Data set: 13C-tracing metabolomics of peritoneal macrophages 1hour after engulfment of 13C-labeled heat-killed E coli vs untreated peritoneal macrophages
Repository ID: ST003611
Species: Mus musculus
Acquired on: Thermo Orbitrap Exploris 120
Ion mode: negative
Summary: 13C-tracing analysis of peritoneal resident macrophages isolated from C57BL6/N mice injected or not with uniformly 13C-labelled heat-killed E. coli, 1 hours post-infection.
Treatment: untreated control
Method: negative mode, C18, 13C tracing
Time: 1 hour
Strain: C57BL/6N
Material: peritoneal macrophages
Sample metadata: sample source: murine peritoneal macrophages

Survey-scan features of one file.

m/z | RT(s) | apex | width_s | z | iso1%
181.009 | 246 | 2.1e5 | 6 | - | -
352.946 | 246 | 1.2e5 | 11 | - | -
310.935 | 246 | 9.0e4 | 10 | - | -
106.041 | 246 | 2.6e5 | 7 | 1 | 6
114.934 | 248 | 2.6e5 | 2 | - | -
134.895 | 249 | 5.8e5 | 1 | - | -
83.025 | 250 | 5.7e5 | 4 | - | -
260.906 | 250 | 7.1e4 | 28 | - | -
91.030 | 252 | 6.9e4 | 29 | - | -
134.895 | 252 | 5.6e5 | 3 | - | -
80.917 | 253 | 5.9e5 | 2 | - | -
83.025 | 254 | 6.8e5 | 6 | - | -
117.929 | 254 | 5.0e5 | 5 | - | -
109.041 | 254 | 1.3e5 | 47 | - | -
134.895 | 254 | 4.9e5 | 1 | - | -
93.021 | 256 | 1.6e5 | 11 | - | -
78.919 | 256 | 6.0e5 | 6 | - | -
99.006 | 257 | 2.8e5 | 4 | - | -
127.001 | 257 | 2.8e5 | 5 | - | -
80.917 | 257 | 6.0e5 | 4 | - | -
114.934 | 258 | 2.2e5 | 6 | - | -
78.919 | 258 | 5.6e5 | 2 | - | -
127.001 | 258 | 2.7e5 | 1 | - | -
101.024 | 259 | 1.8e5 | 2 | - | -
120.032 | 259 | 1.8e5 | 3 | - | -
98.025 | 259 | 1.4e5 | 23 | - | -
78.919 | 260 | 6.1e5 | 5 | - | -
129.056 | 261 | 1.8e5 | 4 | - | -
157.123 | 261 | 1.7e5 | 8 | - | -
120.032 | 262 | 1.9e5 | 3 | - | -
93.021 | 262 | 1.4e5 | 2 | - | -
93.021 | 263 | 1.4e5 | 1 | - | -
101.024 | 263 | 1.8e5 | 2 | - | -
134.895 | 264 | 4.2e5 | 1 | - | -
127.001 | 265 | 2.7e5 | 4 | - | -
114.934 | 265 | 2.0e5 | 4 | - | -
78.919 | 265 | 5.8e5 | 4 | - | -
80.917 | 266 | 6.0e5 | 2 | - | -
121.030 | 266 | 9.2e4 | 18 | - | -
120.032 | 267 | 2.0e5 | 25 | - | -
